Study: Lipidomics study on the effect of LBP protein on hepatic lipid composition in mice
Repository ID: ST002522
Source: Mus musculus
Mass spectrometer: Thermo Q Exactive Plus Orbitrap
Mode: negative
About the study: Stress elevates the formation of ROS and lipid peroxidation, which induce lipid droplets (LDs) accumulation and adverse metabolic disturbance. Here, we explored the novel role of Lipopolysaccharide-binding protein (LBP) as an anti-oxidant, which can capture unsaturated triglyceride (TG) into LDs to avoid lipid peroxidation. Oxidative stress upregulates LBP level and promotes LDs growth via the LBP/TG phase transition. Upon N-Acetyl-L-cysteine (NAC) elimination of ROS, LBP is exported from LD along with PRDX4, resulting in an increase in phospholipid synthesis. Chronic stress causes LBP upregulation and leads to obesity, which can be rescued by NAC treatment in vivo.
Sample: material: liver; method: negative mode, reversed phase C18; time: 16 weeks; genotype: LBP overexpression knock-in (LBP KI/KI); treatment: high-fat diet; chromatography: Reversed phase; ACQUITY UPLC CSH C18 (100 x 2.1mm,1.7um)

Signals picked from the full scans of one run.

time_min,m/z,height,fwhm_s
7.44,380.712,7.2e4,27
7.44,262.878,6.9e4,103
7.44,586.685,4.5e4,12
7.46,1167.694,1.3e5,6
7.46,616.458,4.7e4,8
7.49,1151.700,2.3e5,8
7.49,1219.686,7.4e4,4
7.49,404.879,5.3e4,65
7.49,890.513,4.7e4,12
7.51,863.501,1.0e5,7
7.51,512.875,4.2e4,108
7.51,447.906,4.1e4,39
7.51,311.932,3.6e4,130
7.53,719.530,1.9e5,5
7.53,630.474,1.6e5,8
7.55,949.502,1.2e5,7
7.55,821.530,1.1e5,7
7.55,656.450,1.0e5,5
7.58,664.417,9.6e4,5
7.58,694.426,8.0e4,7
7.58,560.883,3.7e4,25
7.58,239.948,3.7e4,49
7.60,966.544,1.5e5,5
7.60,778.510,6.9e4,4
7.60,336.939,5.6e4,110
7.60,428.959,4.3e4,49
7.60,257.210,3.8e4,117
7.62,916.527,2.2e5,8
7.62,984.514,9.0e4,8
7.62,1052.504,5.7e4,10
7.64,813.512,7.8e4,4
7.64,520.832,5.2e4,27
7.64,215.024,4.3e4,14
7.64,901.541,4.3e4,8
7.64,521.910,4.1e4,54
7.67,839.501,2.3e5,5
7.67,907.532,1.3e5,5
7.67,907.486,1.2e5,5
7.67,294.951,1.1e5,174
7.67,255.122,4.3e4,235
7.67,411.878,3.8e4,126
7.67,225.958,3.7e4,108
7.67,566.900,3.5e4,146
7.69,578.866,5.9e4,37
7.69,890.446,5.3e4,8
7.69,214.992,4.7e4,50
7.69,390.868,4.0e4,38
7.71,828.475,2.8e5,11
7.71,745.546,1.9e5,7
7.71,896.462,1.9e5,11
7.71,700.477,5.9e4,10
7.71,724.868,3.9e4,31
7.74,824.541,1.4e5,8
7.74,964.451,7.7e4,10
7.74,1032.438,6.4e4,8
7.74,874.480,5.3e4,10
7.76,472.914,4.1e4,15
7.76,401.923,3.6e4,107
7.78,520.907,2.7e5,81
7.78,588.895,1.5e5,135
7.78,404.927,6.1e4,10
7.78,333.936,5.3e4,15
7.80,866.511,1.2e5,6
7.80,374.904,1.1e5,94
7.80,934.503,6.9e4,9
7.80,412.850,3.8e4,7
7.83,832.509,1.5e5,16
7.83,790.498,5.1e4,5
7.83,215.064,5.0e4,39
7.85,1197.448,1.2e5,5
7.85,243.085,5.7e4,16
7.85,377.083,4.9e4,40
7.85,230.047,3.6e4,14
7.87,1129.462,2.6e5,7
7.87,1055.459,2.1e5,5
7.87,915.473,2.1e5,7
7.87,987.472,1.9e5,7
7.87,214.378,1.8e5,7
7.87,983.460,1.7e5,5
7.87,1123.443,1.2e5,5
7.87,957.438,1.1e5,5
7.87,1010.472,9.6e4,7
7.87,942.490,8.8e4,12
7.87,214.629,8.7e4,7
7.87,214.385,8.4e4,7
7.87,955.482,7.6e4,7
7.87,1077.447,7.5e4,5
7.87,325.860,6.5e4,7
7.87,214.952,6.1e4,36
7.87,214.635,5.5e4,5
7.89,810.504,1.8e5,5
7.89,1010.530,1.7e5,11
7.89,1079.521,7.0e4,7
7.89,214.143,4.9e4,15
7.89,289.127,4.8e4,27
7.89,316.034,4.8e4,44
7.89,257.101,4.1e4,136
7.89,293.210,4.0e4,34
7.89,266.019,3.7e4,37
7.92,217.028,6.6e4,18
